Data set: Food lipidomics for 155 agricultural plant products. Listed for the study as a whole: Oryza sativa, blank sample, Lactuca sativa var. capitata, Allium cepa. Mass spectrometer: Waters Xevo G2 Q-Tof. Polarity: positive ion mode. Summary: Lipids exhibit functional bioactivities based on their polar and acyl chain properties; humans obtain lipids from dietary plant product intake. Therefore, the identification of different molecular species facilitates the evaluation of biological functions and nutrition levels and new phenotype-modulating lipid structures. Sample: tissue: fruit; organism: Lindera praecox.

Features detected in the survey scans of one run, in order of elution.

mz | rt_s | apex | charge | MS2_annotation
708.265 | 13 | 3.5e3 | - |
146.081 | 14 | 1.1e4 | 1 |
546.210 | 14 | 1.1e4 | - |
409.130 | 14 | 2.5e3 | - |
257.081 | 14 | 1.6e3 | - |
150.055 | 16 | 1.3e5 | 1 |
121.065 | 16 | 9.5e4 | 1 |
328.153 | 16 | 7.4e4 | - |
326.138 | 16 | 5.7e4 | 1 |
286.143 | 16 | 4.5e4 | 1 | C17H20NO3+
138.091 | 16 | 3.6e4 | 1 |
291.085 | 16 | 2.5e4 | - |
342.168 | 16 | 1.9e4 | 1 |
330.166 | 16 | 1.4e4 | - |
145.048 | 16 | 4.1e3 | - |
540.242 | 16 | 2.9e3 | - |
123.043 | 16 | 1.7e3 | - |
440.133 | 16 | 1.7e3 | - |
864.188 | 16 | 1.6e3 | - |
347.143 | 18 | 8.1e4 | 1 |
163.038 | 18 | 4.1e4 | - |
325.091 | 18 | 3.0e4 | - |
181.049 | 18 | 9.2e3 | - |
314.136 | 18 | 9.1e3 | - |
310.108 | 18 | 3.8e3 | - |
147.043 | 18 | 2.9e3 | - |
127.038 | 18 | 2.3e3 | - |
564.281 | 18 | 2.2e3 | - |
137.060 | 18 | 1.8e3 | - |
247.132 | 20 | 2.4e4 | 1 |
265.143 | 20 | 4.5e3 | - |
166.048 | 20 | 2.5e3 | - |
369.169 | 23 | 8.0e4 | 1 | C22H25O5+
290.211 | 23 | 5.2e4 | 1 |
189.091 | 23 | 2.5e4 | 1 |
399.179 | 23 | 1.5e4 | - |
371.180 | 23 | 8.7e3 | - |
201.090 | 23 | 8.1e3 | 1 |
417.188 | 23 | 7.6e3 | - |
298.119 | 23 | 5.4e3 | - |
151.075 | 23 | 4.8e3 | - |
355.152 | 23 | 4.6e3 | - |
237.184 | 23 | 4.2e3 | - |
203.106 | 23 | 4.2e3 | - |
420.221 | 23 | 4.1e3 | - |
288.194 | 23 | 3.7e3 | - |
233.117 | 23 | 3.7e3 | - |
337.142 | 23 | 2.6e3 | - |
249.112 | 25 | 3.4e4 | 1 | C14H17O4+
219.101 | 25 | 2.5e4 | 1 |
404.206 | 25 | 8.4e3 | - |
231.101 | 25 | 6.3e3 | - |
434.218 | 25 | 3.7e3 | - |
235.169 | 25 | 2.7e3 | - |
312.179 | 25 | 2.5e3 | - |
383.148 | 27 | 1.0e5 | 1 |
279.122 | 27 | 9.5e4 | 1 |
233.081 | 27 | 4.9e4 | 1 | C13H13O4+
401.158 | 27 | 4.8e4 | 1 |
418.186 | 27 | 2.2e4 | 1 |
203.070 | 27 | 2.0e4 | 1 |
365.137 | 27 | 8.0e3 | - |
263.091 | 27 | 4.1e3 | - |
261.112 | 27 | 3.3e3 | - |
204.072 | 27 | 2.8e3 | - |
312.100 | 27 | 2.6e3 | - |
181.086 | 27 | 2.2e3 | - |
169.086 | 27 | 1.8e3 | - |
423.140 | 27 | 1.6e3 | - |
353.138 | 29 | 2.3e4 | 1 |
173.060 | 29 | 1.7e4 | 1 | C11H9O2+
185.060 | 29 | 8.4e3 | - |
335.128 | 29 | 4.2e3 | - |
388.175 | 29 | 4.1e3 | - |
135.044 | 29 | 3.9e3 | 1 |
215.070 | 29 | 3.1e3 | - |
432.202 | 29 | 2.6e3 | - |
221.190 | 31 | 1.2e4 | - |
219.174 | 31 | 8.0e3 | 1 |
201.164 | 31 | 4.8e3 | 1 |
161.132 | 31 | 4.0e3 | - |
204.184 | 33 | 3.7e3 | - |
163.148 | 33 | 3.4e3 | 1 |
191.179 | 33 | 1.9e3 | - |
404.294 | 33 | 1.8e3 | - |
359.183 | 33 | 1.6e3 | - |
406.310 | 35 | 5.7e3 | 1 |
454.256 | 35 | 3.0e3 | - |
367.116 | 36 | 3.7e3 | - |
337.107 | 39 | 1.8e4 | 1 | C20H17O5+
274.274 | 39 | 4.8e3 | 1 |
205.194 | 41 | 4.2e3 | - |
225.197 | 41 | 1.9e3 | - |
258.244 | 41 | 1.9e3 | - |
373.198 | 41 | 1.9e3 | - |
399.141 | 42 | 1.7e3 | - |
301.212 | 44 | 3.6e3 | - |
284.185 | 44 | 2.0e3 | - |
257.211 | 44 | 4.6e3 | - |
239.201 | 44 | 2.9e3 | 1 |
230.248 | 44 | 2.0e3 | - |
207.102 | 46 | 5.1e3 | 1 |
221.190 | 52 | 7.9e4 | 1 | C15H25O+
405.351 | 52 | 7.2e3 | 1 |
105.070 | 52 | 1.9e3 | - |
203.179 | 54 | 2.3e5 | 1 | C15H23+
163.148 | 54 | 8.9e4 | 1 |
147.116 | 54 | 1.9e4 | 1 | C11H15+
161.132 | 54 | 1.2e4 | 1 |
133.101 | 54 | 1.1e4 | - | C10H13+
107.085 | 54 | 1.0e4 | 1 |
135.116 | 54 | 7.6e3 | 1 |
365.320 | 54 | 7.1e3 | - |
423.362 | 54 | 7.0e3 | 1 |
119.085 | 54 | 6.1e3 | 1 |
175.148 | 54 | 5.6e3 | 1 |
205.189 | 54 | 4.5e3 | - |
123.117 | 54 | 3.3e3 | 1 |
121.101 | 54 | 3.1e3 | 1 |
441.371 | 54 | 3.0e3 | 1 |
201.161 | 54 | 1.6e3 | - |
109.101 | 56 | 2.7e3 | 1 |
177.164 | 56 | 2.3e3 | - |
201.164 | 56 | 1.9e3 | - |
259.169 | 59 | 5.9e3 | 1 |
287.164 | 59 | 5.7e3 | - |
195.065 | 59 | 3.7e3 | - |
319.190 | 59 | 3.1e3 | 1 |
163.039 | 59 | 2.1e3 | - |
177.055 | 59 | 1.8e3 | - |
209.079 | 59 | 1.5e3 | - |
285.148 | 63 | 2.2e3 | - |
477.395 | 64 | 3.7e3 | 1 |
317.174 | 65 | 3.5e3 | - |
572.299 | 65 | 1.9e3 | - |
353.100 | 66 | 3.6e3 | 1 |
316.281 | 73 | 1.8e3 | - |
203.179 | 74 | 1.3e4 | 1 |
318.181 | 74 | 2.1e3 | - |
237.074 | 75 | 1.6e3 | - |
316.284 | 76 | 3.1e3 | - |
301.179 | 77 | 2.5e3 | - |
378.226 | 77 | 1.2e4 | 1 |
329.174 | 77 | 2.6e3 | 1 |
149.023 | 78 | 6.9e3 | - |
279.158 | 79 | 1.9e3 | - |
205.085 | 79 | 1.5e3 | - |
342.278 | 80 | 1.9e3 | - |
537.356 | 83 | 2.9e3 | - |
195.066 | 86 | 2.3e3 | - |
319.186 | 86 | 1.6e3 | - |
195.065 | 86 | 3.0e3 | - |
318.181 | 87 | 4.3e3 | - |
285.149 | 87 | 2.2e3 | - |
317.174 | 87 | 2.9e3 | - |
257.153 | 88 | 1.5e3 | - |
163.039 | 88 | 1.6e3 | 1 |
451.283 | 90 | 7.0e3 | - |
452.293 | 90 | 2.3e3 | - |
205.194 | 91 | 1.1e4 | 1 |
318.299 | 92 | 1.3e4 | 1 |
583.417 | 93 | 2.1e3 | - |
428.316 | 93 | 2.7e3 | 1 |
426.333 | 96 | 1.6e3 | - |
583.414 | 96 | 1.9e3 | - |
353.268 | 96 | 1.9e3 | - |
520.338 | 102 | 9.0e3 | - |
521.341 | 103 | 2.8e3 | 1 |
302.304 | 104 | 2.4e3 | - |
454.330 | 104 | 4.5e3 | 1 |
205.194 | 106 | 3.4e3 | - |
558.430 | 107 | 2.4e3 | - |
402.336 | 107 | 1.6e3 | 1 |
551.294 | 108 | 2.1e3 | - |
546.369 | 108 | 2.2e3 | - |
504.322 | 109 | 1.0e4 | 1 |
487.296 | 109 | 6.2e3 | 1 |
545.349 | 109 | 2.5e3 | - |
532.354 | 109 | 1.7e3 | - |
518.337 | 109 | 1.5e3 | - |
542.433 | 110 | 7.2e3 | 1 |
427.284 | 111 | 1.5e3 | - |
445.292 | 111 | 2.2e3 | - |
445.298 | 111 | 1.7e3 | - |
205.193 | 114 | 2.0e3 | - |
428.350 | 114 | 4.5e3 | 1 |
344.314 | 114 | 4.0e3 | 1 |
496.338 | 115 | 1.6e4 | 1 | LPC 16:0, C24H50NO7P [M+H]+
205.196 | 115 | 1.7e3 | - |
544.449 | 116 | 6.4e3 | 1 |
454.292 | 116 | 3.1e3 | 1 |
621.274 | 117 | 1.6e3 | 1 |
565.313 | 118 | 2.8e3 | 1 |
607.359 | 118 | 3.8e3 | - |
375.249 | 119 | 3.3e3 | - |
335.256 | 119 | 1.5e3 | 1 |
353.267 | 120 | 1.6e4 | 1 |
261.221 | 120 | 4.9e3 | 1 |
370.294 | 120 | 2.5e3 | - |
451.283 | 120 | 2.0e3 | 1 |
